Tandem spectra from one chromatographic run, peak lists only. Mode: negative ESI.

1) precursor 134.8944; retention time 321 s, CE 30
134.8662 <19>
134.8943 <999>
134.9216 <8>

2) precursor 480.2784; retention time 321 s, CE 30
96.9599 <17>
152.9945 <7>
283.2637 <65>
284.2659 <9>
480.2741 <999>

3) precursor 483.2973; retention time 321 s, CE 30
100.9334 <16>
152.9953 <27>
227.0334 <9>
255.2324 <161>
483.2984 <999>

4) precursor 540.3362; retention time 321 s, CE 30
60.0383 <29>
80.9653 <55>
96.9599 <76>
116.9285 <63>
124.0076 <20>
152.9959 <49>
371.2242 <53>
433.1962 <26>
449.1886 <41>
473.3267 <26>
483.2917 <26>
495.1936 <30>
497.2899 <105>
540.3345 <999>

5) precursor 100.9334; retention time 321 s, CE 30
99.9256 <11>
100.9333 <999>

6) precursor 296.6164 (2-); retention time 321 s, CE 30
96.9600 <29>
134.8945 <7>
296.6160 <999>
496.2718 <28>
497.2753 <7>

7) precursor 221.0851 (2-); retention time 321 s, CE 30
71.0500 <25>
96.9599 <402>
176.8591 <24>
221.0848 <999>
345.2096 <262>
346.2112 <47>

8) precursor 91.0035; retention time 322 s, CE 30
44.9981 <999>

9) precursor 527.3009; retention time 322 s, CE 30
80.9652 <83>
96.9601 <197>
100.9338 <139>
114.9343 <110>
116.9290 <157>
137.0242 <418>
152.9962 <135>
241.2172 <446>
242.2206 <470>
437.6510 <86>
467.2993 <140>
481.1635 <328>
483.2771 <999>
509.2886 <923>

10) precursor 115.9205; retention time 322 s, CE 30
99.9256 <52>
115.9204 <999>

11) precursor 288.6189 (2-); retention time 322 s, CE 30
96.9599 <23>
288.6187 <999>
480.2780 <22>
481.2828 <7>

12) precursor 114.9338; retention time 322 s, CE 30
41.9984 <5>
97.9310 <20>
99.9256 <23>
114.9338 <999>

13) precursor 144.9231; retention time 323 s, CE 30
100.9333 <999>

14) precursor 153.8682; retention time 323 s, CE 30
153.8683 <999>

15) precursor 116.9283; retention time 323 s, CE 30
73.0293 <5>
99.9256 <15>
116.9283 <999>

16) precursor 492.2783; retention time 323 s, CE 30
152.9954 <5>
297.1177 <27>
430.3401 <7>
433.2589 <10>
434.2645 <13>
446.2957 <7>
492.2760 <999>

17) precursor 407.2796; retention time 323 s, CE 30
407.2788 <999>
407.4191 <7>

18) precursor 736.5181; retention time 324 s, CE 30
81.8371 <45>
736.5167 <999>

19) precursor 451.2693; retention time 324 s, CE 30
78.9589 <69>
124.0075 <50>
152.9960 <61>
405.2637 <999>
433.2603 <82>

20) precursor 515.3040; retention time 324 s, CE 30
515.1003 <7>
515.1403 <5>
515.3026 <999>
515.4640 <6>
515.5047 <7>

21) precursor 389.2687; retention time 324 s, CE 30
345.2786 <9>
389.2679 <999>

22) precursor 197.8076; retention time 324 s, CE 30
160.8417 <223>
162.8387 <668>
197.8075 <999>

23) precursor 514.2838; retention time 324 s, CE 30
96.9598 <13>
514.2851 <999>

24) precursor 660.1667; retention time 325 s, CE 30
130.0871 <245>
227.1396 <97>
353.1820 <65>
511.1584 <103>
526.1819 <162>
570.1711 <999>
571.1741 <89>

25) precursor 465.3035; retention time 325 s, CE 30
96.9600 <77>
465.3028 <999>

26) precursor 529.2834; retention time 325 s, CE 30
96.9599 <8>
116.9285 <19>
483.1783 <7>
485.2783 <10>
529.2822 <999>

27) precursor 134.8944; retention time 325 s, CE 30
134.8661 <20>
134.8943 <999>
134.9153 <6>
134.9213 <7>

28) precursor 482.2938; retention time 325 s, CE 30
96.9598 <5>
152.9955 <19>
255.2325 <15>
395.2188 <5>
482.2934 <999>

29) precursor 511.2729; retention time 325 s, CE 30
56.9205 <6>
80.9651 <85>
96.9599 <128>
100.9334 <7>
116.9284 <14>
152.9955 <19>
227.0326 <10>
283.2635 <109>
335.2232 <6>
475.2090 <16>
511.2734 <999>

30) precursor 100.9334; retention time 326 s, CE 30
99.9258 <10>
100.9333 <999>

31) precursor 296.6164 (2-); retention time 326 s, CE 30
96.9600 <32>
134.8945 <5>
253.1339 <15>
296.6161 <999>
496.2724 <30>
497.2778 <10>

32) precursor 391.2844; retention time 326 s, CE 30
391.1489 <6>
391.1790 <6>
391.2831 <999>
391.4177 <6>

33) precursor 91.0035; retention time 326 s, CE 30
44.9981 <999>

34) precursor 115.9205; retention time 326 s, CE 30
99.9256 <48>
115.9204 <999>

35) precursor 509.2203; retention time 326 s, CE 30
78.9591 <57>
80.9653 <58>
96.9599 <265>
116.9282 <368>
140.0115 <245>
152.9953 <137>
227.0323 <51>
281.2481 <999>
463.3427 <101>

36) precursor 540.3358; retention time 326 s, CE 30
60.0383 <41>
494.2123 <19>
495.2064 <15>
540.3336 <999>

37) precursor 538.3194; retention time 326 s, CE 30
78.9587 <7>
152.9955 <50>
445.1887 <5>
446.2074 <8>
447.2064 <7>
451.2813 <19>
464.2177 <9>
492.2076 <8>
493.2094 <38>
538.3190 <999>

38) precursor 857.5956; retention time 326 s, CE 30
465.3032 <999>
466.3068 <58>

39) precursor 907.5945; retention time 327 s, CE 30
515.3032 <999>
516.3068 <59>

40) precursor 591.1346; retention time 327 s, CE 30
200.8583 <999>
201.8586 <47>

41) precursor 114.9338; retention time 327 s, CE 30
97.9314 <15>
99.9256 <29>
114.9338 <999>

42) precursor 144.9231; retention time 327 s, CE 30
100.9334 <999>

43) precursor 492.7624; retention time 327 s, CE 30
96.9600 <139>
100.9333 <413>
101.9338 <218>
116.9283 <661>
117.9284 <296>
152.9958 <113>
297.1182 <999>
447.3092 <562>
448.2223 <168>
448.3525 <118>
474.2012 <780>
475.2006 <196>

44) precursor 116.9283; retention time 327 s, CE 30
99.9257 <15>
116.9283 <999>

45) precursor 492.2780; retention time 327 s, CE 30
100.9334 <119>
101.9336 <45>
116.9283 <157>
117.9285 <82>
297.1180 <77>
448.2232 <54>
448.3460 <34>
456.1911 <23>
474.2017 <211>
492.2816 <999>

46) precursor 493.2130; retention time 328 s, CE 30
73.0295 <26>
96.9600 <54>
100.9333 <22>
116.9281 <30>
117.9286 <17>
118.9263 <20>
152.9957 <47>
279.2322 <22>
297.1179 <421>
435.2562 <28>
447.3094 <167>
448.3493 <17>
475.1985 <49>
493.2059 <999>

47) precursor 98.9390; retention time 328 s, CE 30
55.0188 <7>
98.9390 <999>

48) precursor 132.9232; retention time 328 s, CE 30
100.9334 <228>
115.9205 <999>
132.9231 <428>

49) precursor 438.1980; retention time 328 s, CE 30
391.2839 <999>
392.2873 <673>

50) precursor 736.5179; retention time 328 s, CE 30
81.8371 <44>
736.5167 <999>

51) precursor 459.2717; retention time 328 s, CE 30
51.0310 <44>
330.1906 <26>
391.2844 <584>
397.3100 <42>
413.2617 <28>
415.3193 <26>
459.2690 <999>

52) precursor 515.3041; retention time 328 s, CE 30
515.1006 <6>
515.1404 <5>
515.3024 <999>
515.4643 <5>
515.5051 <8>

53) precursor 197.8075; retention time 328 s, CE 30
160.8418 <246>
162.8388 <667>
197.8075 <999>

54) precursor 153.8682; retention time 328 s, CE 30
153.8683 <999>

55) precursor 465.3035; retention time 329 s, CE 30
96.9599 <74>
465.3027 <999>

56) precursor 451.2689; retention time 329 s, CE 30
78.9590 <75>
124.0070 <41>
152.9956 <46>
405.2633 <999>
406.2665 <52>

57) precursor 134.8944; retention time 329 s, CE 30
134.8662 <18>
134.8943 <999>
134.9217 <8>

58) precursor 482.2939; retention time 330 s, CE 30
78.9590 <7>
89.0240 <5>
96.9600 <6>
100.9334 <6>
152.9956 <85>
255.2332 <21>
395.2189 <38>
409.1362 <9>
482.2935 <999>

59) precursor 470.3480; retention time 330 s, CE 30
100.9334 <287>
116.9283 <999>
142.9437 <48>
180.9706 <90>
281.2479 <344>
351.1731 <55>
390.1988 <52>
391.1676 <273>

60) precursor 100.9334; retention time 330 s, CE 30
99.9257 <10>
100.9334 <999>

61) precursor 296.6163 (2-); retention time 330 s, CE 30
96.9599 <38>
134.8943 <8>
253.1342 <18>
296.6160 <999>
496.2724 <34>
497.2778 <10>

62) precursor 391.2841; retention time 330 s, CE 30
391.1491 <6>
391.1790 <6>
391.2831 <999>
391.3880 <5>
391.4172 <6>

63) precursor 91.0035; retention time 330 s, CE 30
44.9981 <999>

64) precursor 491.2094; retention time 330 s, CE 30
100.9334 <194>
101.9336 <74>
116.9283 <144>
117.9284 <52>
473.1995 <114>
474.2013 <999>
491.2100 <220>

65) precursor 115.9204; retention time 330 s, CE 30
99.9256 <47>
115.9204 <999>

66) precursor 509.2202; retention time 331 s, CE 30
96.9599 <595>
116.9283 <999>
140.0117 <85>
152.9957 <86>
281.2479 <591>
474.2065 <349>

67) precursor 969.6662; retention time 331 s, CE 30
577.3727 <999>
578.3762 <59>

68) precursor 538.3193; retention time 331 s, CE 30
78.9591 <10>
152.9956 <67>
447.2014 <7>
451.2814 <24>
538.3190 <999>

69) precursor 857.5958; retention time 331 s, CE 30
465.3027 <999>
466.3062 <57>

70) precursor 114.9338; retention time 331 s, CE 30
97.9310 <17>
99.9256 <48>
114.9338 <999>

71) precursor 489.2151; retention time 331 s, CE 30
96.9695 <17>
98.9389 <72>
100.9334 <19>
114.9339 <51>
116.9283 <26>
427.2126 <14>
471.2012 <336>
472.2045 <19>
489.2111 <999>

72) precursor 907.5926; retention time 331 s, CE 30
515.3032 <999>
516.3069 <52>

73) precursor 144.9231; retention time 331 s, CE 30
100.9334 <999>

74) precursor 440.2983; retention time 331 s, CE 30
314.2355 <52>
360.2257 <144>
391.2833 <47>
392.2872 <233>
393.2905 <439>
394.2935 <999>

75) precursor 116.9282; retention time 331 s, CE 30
99.9256 <15>
116.9283 <999>

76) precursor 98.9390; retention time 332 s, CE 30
97.9312 <10>
98.9066 <8>
98.9389 <999>

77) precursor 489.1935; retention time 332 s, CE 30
98.9389 <185>
100.9334 <87>
114.9337 <127>
116.9282 <108>
471.1973 <999>
472.1967 <49>

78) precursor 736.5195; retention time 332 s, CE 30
81.8371 <45>
736.5165 <999>

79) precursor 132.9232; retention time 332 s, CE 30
100.9334 <222>
115.9204 <999>
132.9231 <435>

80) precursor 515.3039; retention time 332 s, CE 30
116.9284 <15>
515.3023 <999>

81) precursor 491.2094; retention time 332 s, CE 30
96.9600 <45>
100.9334 <138>
101.9334 <89>
102.9313 <62>
116.9283 <109>
117.9285 <64>
118.9255 <49>
152.9955 <62>
297.1179 <331>
431.2127 <52>
474.2018 <140>
475.2019 <999>

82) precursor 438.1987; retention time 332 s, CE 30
391.2841 <999>
392.2874 <720>

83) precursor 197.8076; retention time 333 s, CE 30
160.8418 <257>
162.8387 <656>
197.8075 <999>

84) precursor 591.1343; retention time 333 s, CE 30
113.0242 <106>
200.8583 <999>
201.8588 <40>
415.3207 <166>

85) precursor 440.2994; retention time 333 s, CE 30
312.2369 <54>
314.2345 <53>
360.2258 <138>
392.2874 <235>
393.2903 <434>
394.2937 <999>

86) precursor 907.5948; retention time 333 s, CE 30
491.2089 <69>
515.3033 <999>
516.3063 <58>

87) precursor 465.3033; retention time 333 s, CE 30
96.9599 <72>
465.3027 <999>

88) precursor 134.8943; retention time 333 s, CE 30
134.8661 <24>
134.8943 <999>
134.9154 <6>
134.9215 <7>

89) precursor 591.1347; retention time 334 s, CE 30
85.0292 <49>
113.0242 <186>
175.0243 <52>
200.8585 <999>
201.8586 <768>
202.8575 <57>
415.3207 <221>
416.3230 <72>

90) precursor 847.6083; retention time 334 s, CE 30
455.3150 <999>
456.3188 <67>

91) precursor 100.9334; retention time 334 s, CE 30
99.9255 <9>
100.9334 <999>
100.9609 <6>

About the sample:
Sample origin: Mus musculus
Mass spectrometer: Thermo Orbitrap Exploris 120
Extract: 80% methanol-water
Strain: C57BL/6J
Time: 8 weeks
Material: ileal contents
Dose: 0 mg/kg
Treatment: saline control (gavage)
Project: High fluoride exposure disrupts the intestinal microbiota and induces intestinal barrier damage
